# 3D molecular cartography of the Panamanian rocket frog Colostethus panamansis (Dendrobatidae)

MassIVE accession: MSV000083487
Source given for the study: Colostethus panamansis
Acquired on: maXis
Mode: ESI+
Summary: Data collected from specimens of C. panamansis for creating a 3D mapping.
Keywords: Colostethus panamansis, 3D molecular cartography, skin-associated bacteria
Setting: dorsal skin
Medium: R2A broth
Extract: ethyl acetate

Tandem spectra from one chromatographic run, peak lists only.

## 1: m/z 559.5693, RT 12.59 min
559.568  10000; 125.106  701; 162.150  539; 155.123  526; 193.104  490; 97.108  458; 328.127  458; 115.092  440; 201.134  427; 484.256  427; 231.135  413; 171.074  395; 324.188  395; 384.301  391.

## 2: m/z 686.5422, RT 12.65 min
549.538  10000; 523.514  1118; 545.506  1111; 239.266  958; 282.304  941; 311.282  888; 643.484  772; 109.110  675; 237.245  589; 278.032  426; 426.208  396; 643.233  379; 218.008  373; 435.222  359.

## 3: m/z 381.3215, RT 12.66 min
336.260  10000; 381.322  6621; 291.196  4983; 234.141  3718; 112.087  1548; 279.195  1403; 225.179  1368; 178.104  1133; 235.162  1133; 219.173  981; 180.118  947; 292.201  926; 263.164  892; 337.261  871.

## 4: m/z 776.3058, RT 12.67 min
355.104  10000; 299.089  4741; 356.105  4683; 359.062  4622; 223.083  4563; 429.128  3000; 285.036  2910; 431.126  1962; 371.141  1830; 360.061  1722; 430.133  1611; 503.163  1455; 225.066  1414; 224.093  1344.

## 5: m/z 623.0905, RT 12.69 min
623.086  10000; 540.059  6637; 478.032  3794; 394.006  2616; 558.061  2028; 414.011  1622; 456.027  1287; 476.046  1190; 541.055  1073; 351.988  991; 331.981  926; 416.013  756; 559.078  653; 349.997  607.

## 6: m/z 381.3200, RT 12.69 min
381.322  10000; 336.262  4688; 291.198  2937; 234.133  2759; 126.103  1949; 279.189  1599; 323.256  1455; 337.265  1290; 263.205  1242; 336.218  1140; 225.181  1002; 292.199  941; 379.242  913; 265.179  892.

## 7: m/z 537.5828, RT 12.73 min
282.304  10000; 283.313  1906; 299.334  1216; 281.316  1108; 284.325  541; 300.328  475; 310.350  281; 99.104  256; 177.061  246; 251.166  242; 173.053  231; 234.181  225; 461.313  225; 352.213  213.

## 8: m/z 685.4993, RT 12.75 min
685.497  10000; 523.520  495; 643.490  473; 683.343  451; 549.552  397; 227.049  386; 164.025  367; 683.421  362; 545.505  353; 361.107  348; 231.189  329; 187.116  318; 549.523  318; 609.453  307.

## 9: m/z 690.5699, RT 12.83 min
549.543  10000; 550.545  3538; 551.545  1086; 237.245  878; 313.302  863; 280.295  839; 687.506  764; 239.254  547; 219.231  519; 311.297  475; 95.096  399; 97.112  395; 135.128  384; 686.519  382.

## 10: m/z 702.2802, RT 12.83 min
355.103  10000; 299.090  5620; 359.062  5078; 223.086  4070; 285.036  3025; 356.103  2969; 357.102  2266; 300.090  2035; 371.132  1981; 429.132  1829; 225.061  1589; 360.061  1584; 286.032  1356; 267.027  1281.

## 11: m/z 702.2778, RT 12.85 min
355.103  10000; 299.089  6372; 223.084  4951; 359.062  4688; 356.104  3923; 225.063  3005; 371.136  2954; 429.132  2749; 285.036  2688; 300.088  2433; 357.101  2247; 360.061  1647; 341.051  1425; 167.070  1259.

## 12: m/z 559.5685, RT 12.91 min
559.570  10000; 161.136  334; 300.021  328; 317.010  319; 370.230  319; 290.091  312; 313.309  312; 378.049  309; 157.143  303; 215.016  303; 251.148  303; 174.088  300; 193.105  296; 261.154  296.

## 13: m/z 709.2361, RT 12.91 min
707.239  10000; 709.242  5864; 571.533  3013; 669.523  2974; 356.108  2798; 608.455  2690; 549.542  2271; 551.397  2124; 357.108  2101; 164.026  1990; 223.090  1680; 361.063  1475; 358.107  1458; 374.128  1357.

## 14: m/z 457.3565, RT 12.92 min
457.357  10000; 259.126  989; 179.122  804; 199.092  796; 339.038  796; 132.998  789; 137.110  751; 223.111  751; 338.170  744; 455.349  744; 215.107  737; 455.139  737; 269.019  729; 301.034  721.

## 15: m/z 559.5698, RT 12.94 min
559.571  10000; 311.169  487; 181.104  413; 111.088  379; 209.099  359; 325.101  353; 455.165  333; 247.041  331; 295.099  322; 255.129  288; 235.144  285; 122.117  282; 166.064  276; 517.300  276.

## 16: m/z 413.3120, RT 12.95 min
370.202  10000; 301.167  9576; 189.025  8524; 323.223  8524; 169.006  8171; 291.159  7747; 302.175  7606; 358.235  6900; 180.075  6829; 165.088  6624; 268.150  6126; 140.113  6059; 218.089  6059; 149.143  5847.

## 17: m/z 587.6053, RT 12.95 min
587.599  10000; 585.505  992; 321.242  650; 220.136  616; 141.139  610; 109.111  582; 219.110  565; 105.076  559; 131.007  547; 132.996  547; 181.123  530; 211.175  530; 247.047  530; 584.324  530.

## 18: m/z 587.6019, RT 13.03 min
587.604  10000; 123.052  1165; 201.082  887; 514.267  820; 174.031  779; 585.583  765; 233.055  759; 281.160  759; 403.264  752; 225.037  732; 142.945  664; 158.033  651; 237.117  651; 171.171  644.

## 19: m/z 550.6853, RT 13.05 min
111.053  10000; 151.090  10000; 153.136  9927; 489.359  8917; 184.106  8632; 100.084  8347; 275.107  7622; 163.137  7264; 355.106  7048; 282.977  6975; 249.215  6832; 324.277  6690; 223.109  6616; 361.158  6616.

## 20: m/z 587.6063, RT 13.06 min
587.600  10000; 455.265  597; 193.092  591; 115.086  585; 127.096  574; 149.079  574; 297.028  574; 324.160  574; 527.267  574; 333.234  563; 427.245  563; 465.157  563; 138.068  557; 237.141  557.

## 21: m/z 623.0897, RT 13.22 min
623.088  10000; 540.059  7518; 558.071  3286; 478.031  3193; 476.044  1975; 394.005  1569; 414.013  1483; 456.027  1355; 331.981  1169; 352.003  1094; 416.023  921; 458.031  875; 541.067  785; 289.982  718.

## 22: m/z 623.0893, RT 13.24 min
623.090  10000; 540.053  8947; 558.062  3846; 478.033  2993; 476.039  2072; 394.011  1998; 414.015  1706; 269.968  1385; 288.958  1379; 541.056  1287; 456.029  1127; 416.004  882; 353.985  858; 200.834  841.

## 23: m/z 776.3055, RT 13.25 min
355.105  10000; 359.062  4480; 299.084  3611; 371.137  3127; 429.125  2756; 285.028  2607; 356.105  1947; 223.084  1917; 373.117  1560; 341.054  1389; 225.095  1300; 360.056  1278; 225.069  1271; 445.158  1234.

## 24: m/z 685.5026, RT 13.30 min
685.499  10000; 299.086  1007; 193.100  847; 436.260  824; 175.052  750; 683.405  743; 135.110  698; 683.534  681; 683.375  641; 259.134  606; 276.103  595; 168.052  583; 481.186  583; 235.073  578.

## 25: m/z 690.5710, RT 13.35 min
549.540  10000; 550.548  3430; 687.505  2242; 280.290  736; 667.516  627; 551.539  592; 534.182  582; 238.243  527; 95.098  477; 135.132  477; 181.103  468; 312.292  462; 197.103  457; 246.885  457.

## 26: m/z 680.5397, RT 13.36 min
495.309  10000; 551.378  6636; 607.454  5942; 663.510  3774; 496.323  2668; 552.381  2627; 664.520  2168; 608.447  1631; 440.246  1455; 98.930  978; 439.239  960; 232.040  822; 353.214  803; 273.111  797.

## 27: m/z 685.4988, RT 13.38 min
685.497  10000; 496.316  502; 552.367  278; 164.020  247; 553.371  247; 609.437  247; 405.239  223; 497.322  210; 139.086  199; 149.066  199; 223.086  192; 624.324  189; 123.048  185; 360.072  183.

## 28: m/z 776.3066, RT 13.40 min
355.103  10000; 359.062  4619; 299.090  4607; 356.103  3643; 223.084  3625; 371.134  2822; 429.128  2396; 285.037  2195; 357.102  1561; 225.066  1429; 300.090  1327; 373.123  1144; 281.076  1116; 360.067  1096.

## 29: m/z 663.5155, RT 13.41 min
495.314  10000; 551.378  6382; 439.240  4724; 552.386  3684; 607.443  3242; 496.320  2563; 608.453  1754; 523.524  1522; 383.173  1081; 524.526  1027; 440.267  979; 446.426  754; 195.163  700; 123.127  680.

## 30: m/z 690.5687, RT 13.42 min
549.538  10000; 687.506  5156; 550.547  5015; 688.488  2305; 686.495  2297; 551.547  1942; 237.244  1152; 156.071  1041; 239.261  945; 687.373  894; 205.069  834; 688.367  827; 336.215  798; 289.054  790.

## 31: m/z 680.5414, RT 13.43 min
495.311  10000; 551.378  8447; 607.447  6006; 663.513  4399; 552.381  3994; 496.317  3342; 608.452  3193; 439.242  2316; 664.532  1697; 553.381  997; 383.184  833; 609.462  791; 440.240  701; 665.527  585.

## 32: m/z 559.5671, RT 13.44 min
559.567  10000; 326.754  1299; 236.048  558; 382.208  378; 326.988  374; 168.049  370; 196.133  367; 176.091  363; 212.094  342; 283.139  342; 431.202  342; 173.101  335; 296.128  335; 143.134  332.

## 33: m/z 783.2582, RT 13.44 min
781.260  10000; 783.268  9277; 357.095  3198; 358.100  2996; 124.099  2273; 300.092  2273; 361.062  2205; 356.107  2039; 301.090  2009; 359.098  1746; 299.088  1550; 285.046  1346; 362.061  1196; 355.109  1069.

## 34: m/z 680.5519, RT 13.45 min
551.382  10000; 495.312  8081; 607.446  5728; 663.511  3655; 439.246  2935; 496.317  2888; 608.456  2566; 552.391  2296; 664.502  1260; 664.531  1078; 665.527  1055; 440.245  829; 609.464  793; 383.173  653.

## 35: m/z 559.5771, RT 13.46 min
559.575  10000; 121.019  751; 328.133  704; 423.233  628; 385.082  611; 499.275  587; 282.989  582; 217.137  547; 194.139  524; 201.145  512; 289.137  512; 162.067  506; 333.275  494; 417.358  494.

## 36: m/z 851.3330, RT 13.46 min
355.104  10000; 359.063  7129; 371.139  6279; 299.092  4873; 356.096  4221; 429.124  3303; 300.089  3008; 225.065  2629; 445.163  2133; 357.101  2002; 301.094  1401; 431.121  1339; 373.123  1234; 360.063  1129.

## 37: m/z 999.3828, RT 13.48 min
355.106  10000; 371.139  5439; 356.108  3704; 299.091  3254; 359.064  3206; 429.131  3071; 357.103  1981; 372.141  1700; 360.061  1598; 225.070  1560; 285.038  1472; 373.125  1395; 297.115  1339; 223.083  1111.

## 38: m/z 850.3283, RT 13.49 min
355.102  10000; 356.106  5601; 299.088  5327; 371.139  3618; 359.062  3254; 360.061  2671; 429.124  2661; 223.083  1887; 357.096  1743; 300.092  1553; 285.032  1356; 301.088  1200; 431.122  1119; 373.116  1096.

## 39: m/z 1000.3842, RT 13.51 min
355.103  10000; 371.134  5176; 429.127  4570; 299.092  3623; 356.108  2494; 359.061  2435; 357.100  2260; 430.130  2140; 372.134  1838; 445.168  1777; 223.083  1599; 360.062  1500; 225.061  1218; 301.088  1149.

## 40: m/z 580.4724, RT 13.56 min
580.478  10000; 380.270  2389; 578.724  1511; 259.128  1194; 282.313  1187; 316.151  975; 357.232  854; 123.089  831; 281.331  831; 200.009  824; 304.104  801; 176.109  748; 578.134  733; 157.042  710.

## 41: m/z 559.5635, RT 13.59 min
559.570  10000; 322.269  1488; 340.280  1447; 358.293  1022; 137.077  797; 117.101  765; 557.459  723; 341.296  645; 556.557  634; 209.048  592; 557.528  576; 111.089  535; 150.093  535; 443.177  529.

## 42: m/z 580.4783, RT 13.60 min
580.473  10000; 133.002  1443; 251.151  1057; 380.282  1002; 123.053  966; 545.248  833; 578.711  819; 175.055  770; 255.142  770; 312.099  756; 179.080  735; 352.048  679; 412.418  679; 277.123  665.

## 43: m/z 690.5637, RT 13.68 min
549.538  10000; 550.531  2900; 687.506  2134; 237.243  1565; 311.298  1289; 687.604  1107; 198.095  878; 687.567  838; 217.011  822; 217.129  790; 489.406  782; 247.042  767; 314.311  759; 418.303  751.

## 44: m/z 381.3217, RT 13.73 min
381.322  10000; 291.193  3914; 336.256  3608; 234.137  2166; 206.145  1876; 263.159  1219; 149.061  1187; 178.102  1179; 265.186  1115; 239.078  1035; 126.100  946; 337.242  938; 119.054  914; 112.078  866.

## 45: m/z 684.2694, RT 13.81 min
359.066  10000; 429.129  5547; 225.060  4236; 360.065  4087; 356.097  3950; 299.085  3926; 681.349  3904; 355.109  3225; 239.117  2629; 431.128  2571; 240.120  2343; 552.398  2181; 241.121  2101; 430.142  1963.

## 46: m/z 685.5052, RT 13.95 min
685.503  10000; 248.010  1636; 239.114  1232; 140.080  1077; 495.315  986; 329.366  945; 485.275  928; 359.072  920; 135.018  847; 682.643  847; 123.053  805; 420.924  805; 162.060  797; 378.989  797.

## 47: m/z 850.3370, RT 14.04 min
355.103  10000; 371.137  6548; 299.088  5132; 356.100  3447; 430.130  2399; 429.136  2253; 167.071  2216; 223.089  2203; 341.055  2166; 359.062  1805; 372.144  1718; 373.120  1674; 225.071  1534; 431.123  1528.

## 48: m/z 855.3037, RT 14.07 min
355.109  10000; 356.107  8835; 357.098  8145; 248.019  5447; 226.976  5125; 301.089  4778; 267.022  3960; 373.140  3861; 359.056  3812; 372.137  3615; 218.943  3367; 358.103  3367; 378.954  3268; 371.141  3194.

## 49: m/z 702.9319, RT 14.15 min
226.974  10000; 158.978  1779; 362.959  1310; 430.958  621; 294.970  430; 216.941  324; 227.976  206; 228.978  194; 431.965  183; 248.024  158; 251.057  152; 297.020  121; 383.997  121; 498.955  115.

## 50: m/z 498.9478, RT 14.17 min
226.972  10000; 158.978  9102; 248.012  1305; 222.035  442; 437.254  363; 161.039  323; 237.144  314; 228.116  293; 294.173  282; 181.101  262; 262.159  262; 299.172  241; 452.844  241; 195.117  238.

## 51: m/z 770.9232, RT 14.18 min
226.974  10000; 362.961  1924; 430.959  1888; 158.977  1508; 294.963  810; 498.945  340; 227.978  271; 431.955  219; 228.990  143; 733.557  134; 364.964  127; 702.940  123; 430.908  102.

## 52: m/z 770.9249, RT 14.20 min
226.972  10000; 362.962  1982; 430.956  1340; 158.979  1077; 294.967  708; 227.980  502; 498.942  143; 566.926  135; 228.978  119; 702.938  116; 164.021  114; 363.961  113.

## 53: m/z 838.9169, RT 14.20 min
226.973  10000; 430.957  4385; 362.963  3359; 294.969  1282; 158.978  1277; 498.952  827; 566.946  760; 228.976  253; 227.974  250; 431.962  215; 363.967  188; 634.939  160; 702.925  150; 432.953  112.

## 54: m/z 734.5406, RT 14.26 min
734.542  10000; 164.023  1617; 575.557  1466; 478.281  1276; 413.250  1262; 597.548  1084; 167.994  986; 415.261  986; 414.253  820; 301.240  714; 435.238  693; 186.009  592; 479.280  552; 120.976  535.

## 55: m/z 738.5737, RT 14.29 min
164.022  10000; 597.542  5674; 738.572  4250; 575.556  3804; 598.539  3652; 735.543  3633; 120.976  2966; 695.523  2847; 576.560  2620; 599.554  2250; 697.545  2021; 577.565  1931; 696.526  1437; 736.548  1426.

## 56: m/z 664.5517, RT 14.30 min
523.521  10000; 524.522  3809; 525.530  1099; 211.225  783; 239.261  781; 254.271  646; 313.304  446; 285.262  403; 95.096  343; 123.126  282; 111.126  208; 212.225  201; 137.146  176; 140.079  175.

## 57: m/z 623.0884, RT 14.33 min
623.095  10000; 540.060  8275; 478.036  3683; 558.072  3025; 394.011  2186; 331.980  1480; 476.038  1435; 414.018  1271; 456.029  1097; 289.969  1030; 416.022  1002; 541.056  939; 396.001  643; 249.001  634.

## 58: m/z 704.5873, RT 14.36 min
563.563  10000; 564.555  4045; 565.571  2803; 280.289  1423; 701.569  1274; 516.172  880; 121.110  842; 384.266  827; 155.016  805; 678.388  797; 259.197  767; 346.159  760; 409.277  745; 171.104  730.

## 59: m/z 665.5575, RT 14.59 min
523.520  10000; 524.525  3208; 622.094  2017; 211.227  1599; 525.506  1099; 240.265  955; 286.275  878; 254.269  850; 239.258  768; 525.541  754; 623.092  749; 136.072  687; 663.485  643; 365.190  634.

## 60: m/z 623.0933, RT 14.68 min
623.091  10000; 540.055  8986; 478.034  3269; 558.069  3186; 476.035  2403; 456.029  1914; 394.007  1753; 331.984  1588; 416.011  1408; 414.009  1239; 541.061  1192; 289.968  1002; 351.992  981; 458.022  680.

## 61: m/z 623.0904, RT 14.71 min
623.090  10000; 540.057  8684; 478.034  4359; 558.073  2899; 394.007  2064; 476.042  1899; 456.032  1712; 414.017  1652; 541.058  1245; 416.015  1220; 331.986  1165; 351.995  1133; 289.970  847; 458.027  761.

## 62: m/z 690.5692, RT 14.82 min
549.549  10000; 550.533  4553; 280.293  1682; 237.240  1198; 551.559  1177; 239.260  1162; 95.095  1066; 311.301  930; 155.023  834; 551.529  829; 97.110  814; 672.755  763; 478.119  682; 581.382  682.

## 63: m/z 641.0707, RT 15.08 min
542.890  10000; 565.471  8208; 400.652  7393; 211.160  7173; 460.358  7173; 200.065  6958; 581.173  6958; 454.384  6738; 572.577  6470; 445.661  6304; 298.162  6250; 577.605  6030; 548.142  5977; 295.120  5923.

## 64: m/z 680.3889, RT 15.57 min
622.084  10000; 120.090  2084; 623.085  2076; 540.058  1178; 585.106  1119; 541.044  1075; 511.281  1068; 273.165  1046; 244.101  935; 182.061  920; 570.554  920; 657.878  913; 631.281  891; 635.687  884.

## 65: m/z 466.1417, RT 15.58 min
254.112  10000; 208.103  7798; 178.088  5757; 190.088  3616; 237.100  1460; 418.847  1382; 236.102  1376; 396.833  1116; 252.096  974; 315.356  954; 307.185  902; 110.081  889; 255.122  889; 136.094  844.

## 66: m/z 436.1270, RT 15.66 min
178.088  10000; 224.098  7549; 179.086  2761; 225.097  1949; 419.942  1161; 259.155  1055; 130.061  948; 180.072  941; 171.127  903; 410.235  887; 277.130  865; 239.127  850; 417.286  850; 354.187  834.

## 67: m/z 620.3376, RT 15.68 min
540.056  10000; 478.033  3596; 558.069  3186; 394.007  2379; 476.038  2081; 456.030  2059; 414.015  1604; 416.014  1292; 331.984  1047; 541.055  952; 458.025  740; 351.995  723; 289.969  655; 287.972  616.

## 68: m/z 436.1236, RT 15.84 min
178.089  10000; 224.098  6743; 179.088  1669; 110.080  1046; 339.783  961; 180.088  889; 130.100  853; 248.070  804; 372.203  726; 303.954  714; 147.126  695; 349.693  695; 257.117  677; 103.130  635.

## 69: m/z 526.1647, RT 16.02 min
314.138  10000; 296.123  2539; 152.068  1986; 278.113  1976; 315.141  942; 310.136  817; 498.173  710; 194.086  659; 473.245  654; 500.265  645; 451.153  626; 524.661  626; 297.136  612; 150.104  594.

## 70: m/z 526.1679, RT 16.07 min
152.070  10000; 314.136  5996; 194.086  2747; 296.128  2371; 176.077  1371; 278.118  1179; 164.074  1043; 216.109  916; 218.089  911; 153.073  728; 315.131  651; 374.796  627; 97.037  620; 245.151  608.

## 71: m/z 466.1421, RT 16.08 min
254.112  10000; 208.103  5078; 236.100  4475; 178.089  4048; 190.088  2129; 152.071  1675; 255.118  1304; 112.057  1013; 191.102  830; 237.106  789; 218.089  652; 443.266  652; 311.147  611; 370.099  591.

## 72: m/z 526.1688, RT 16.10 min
152.071  10000; 314.139  8994; 194.086  2018; 296.126  1932; 278.117  1892; 176.077  1534; 315.153  970; 218.085  941; 297.130  909; 153.073  869; 164.064  555; 474.939  547; 495.254  490; 194.115  483.

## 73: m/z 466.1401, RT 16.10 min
254.110  10000; 208.105  4646; 178.086  3594; 190.090  3376; 236.100  2122; 255.115  1384; 209.108  1344; 179.093  756; 152.067  634; 149.108  557; 452.270  520; 135.048  516; 343.897  516; 150.073  507.

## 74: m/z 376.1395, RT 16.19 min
136.073  10000; 110.080  1207; 153.065  1183; 136.948  1118; 152.078  914; 153.118  914; 198.138  840; 283.910  832; 166.105  815; 193.046  815; 366.980  815; 140.051  807; 178.067  791; 182.001  767.

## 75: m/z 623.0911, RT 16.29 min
623.092  10000; 540.057  8383; 478.036  3195; 558.071  2857; 476.041  2090; 394.008  1948; 456.032  1752; 414.016  1178; 416.014  1119; 331.985  989; 541.061  932; 351.995  719; 458.027  524; 289.969  469.

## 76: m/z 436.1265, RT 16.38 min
178.088  10000; 224.098  8550; 306.018  2542; 152.069  1542; 420.062  902; 334.997  710; 305.980  703; 191.082  689; 236.998  674; 222.076  660; 255.019  660; 305.006  660; 320.988  646; 324.030  646.

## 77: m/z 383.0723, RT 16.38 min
152.071  10000; 306.017  5425; 174.052  2585; 288.013  1209; 235.020  1122; 289.002  974; 310.014  905; 112.057  850; 324.051  818; 153.056  695; 330.412  688; 190.978  657; 381.164  620; 120.099  595.

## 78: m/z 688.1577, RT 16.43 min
152.071  10000; 364.104  1545; 314.143  1434; 153.073  1267; 365.108  620; 213.039  465; 295.149  465; 307.978  461; 187.087  429; 622.106  413; 592.191  397; 505.265  389; 326.225  381; 221.156  374.

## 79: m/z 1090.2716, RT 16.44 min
364.103  10000; 152.069  5581; 386.083  2280; 365.104  2148; 727.206  2104; 728.195  1246; 174.052  997; 153.077  909; 234.074  872; 652.095  806; 1022.473  762; 767.139  748; 765.187  733; 765.157  696.

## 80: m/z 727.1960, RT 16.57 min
152.070  10000; 364.098  3835; 514.093  1141; 622.079  922; 153.053  646; 438.080  612; 201.133  583; 420.055  578; 152.111  534; 399.051  529; 112.056  500; 546.175  490; 583.065  486; 98.067  476.

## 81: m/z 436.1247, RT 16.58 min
178.089  10000; 224.098  5249; 152.065  1851; 320.986  1035; 225.111  980; 172.959  946; 190.962  925; 132.013  836; 288.009  809; 244.050  781; 306.016  679; 157.061  624; 276.966  603; 382.801  603.

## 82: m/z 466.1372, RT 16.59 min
254.112  10000; 208.102  4736; 178.089  3716; 236.102  3035; 190.092  2976; 179.090  723; 255.136  677; 190.166  671; 152.068  665; 272.083  630; 218.120  583; 97.039  578; 226.114  560; 255.117  531.

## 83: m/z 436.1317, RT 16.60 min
224.101  10000; 178.090  7061; 152.075  2793; 225.098  1792; 306.009  1654; 226.104  1501; 153.082  1057; 179.093  936; 193.078  912; 150.076  856; 97.022  823; 270.109  807; 381.877  807; 176.037  799.

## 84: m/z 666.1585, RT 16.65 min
622.088  10000; 97.037  3313; 213.036  2313; 623.094  2201; 325.073  2173; 152.071  2139; 227.083  1949; 136.075  1656; 478.038  1013; 177.010  922; 415.192  782; 609.789  768; 322.051  671; 135.046  664.

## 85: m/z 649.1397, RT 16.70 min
97.037  10000; 325.075  1769; 227.083  1561; 213.039  1506; 152.069  1368; 136.076  1057; 328.144  864; 208.062  698; 382.124  670; 433.146  670; 457.911  670; 204.105  629; 612.937  629; 476.080  615.

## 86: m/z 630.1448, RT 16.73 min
112.063  10000; 306.097  1310; 421.094  1044; 374.701  903; 533.165  903; 199.089  844; 177.009  829; 190.076  829; 381.038  814; 618.939  733; 254.118  688; 352.021  688; 307.059  681; 227.089  674.

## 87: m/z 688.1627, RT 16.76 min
152.071  10000; 364.094  2272; 314.137  1711; 347.047  1416; 190.978  1194; 461.015  1084; 524.065  922; 381.029  892; 363.020  856; 315.139  811; 399.056  775; 112.063  767; 128.048  723; 396.710  715.

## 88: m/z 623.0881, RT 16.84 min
623.088  10000; 540.054  9258; 478.033  3650; 558.067  3229; 394.007  2095; 456.029  2035; 476.036  1914; 414.015  1565; 416.009  1387; 331.983  1372; 541.059  1149; 351.993  1091; 289.972  797; 458.030  693.

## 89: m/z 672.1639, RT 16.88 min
152.070  10000; 347.060  7378; 348.110  1548; 153.070  1237; 304.045  957; 119.013  881; 253.034  831; 95.036  750; 112.063  624; 270.109  613; 347.128  596; 436.166  547; 427.041  531; 120.976  520.

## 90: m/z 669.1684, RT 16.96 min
622.081  10000; 152.072  3101; 347.054  2496; 623.092  1780; 136.067  1071; 540.065  959; 448.238  779; 177.015  723; 325.078  674; 540.039  612; 352.976  577; 213.034  570; 460.038  570; 191.975  556.

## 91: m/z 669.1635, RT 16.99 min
622.092  10000; 152.068  4583; 347.063  1542; 623.106  1307; 540.041  1204; 173.149  834; 588.466  828; 97.040  796; 112.063  763; 325.076  709; 538.837  665; 340.670  610; 622.259  545; 153.075  534.
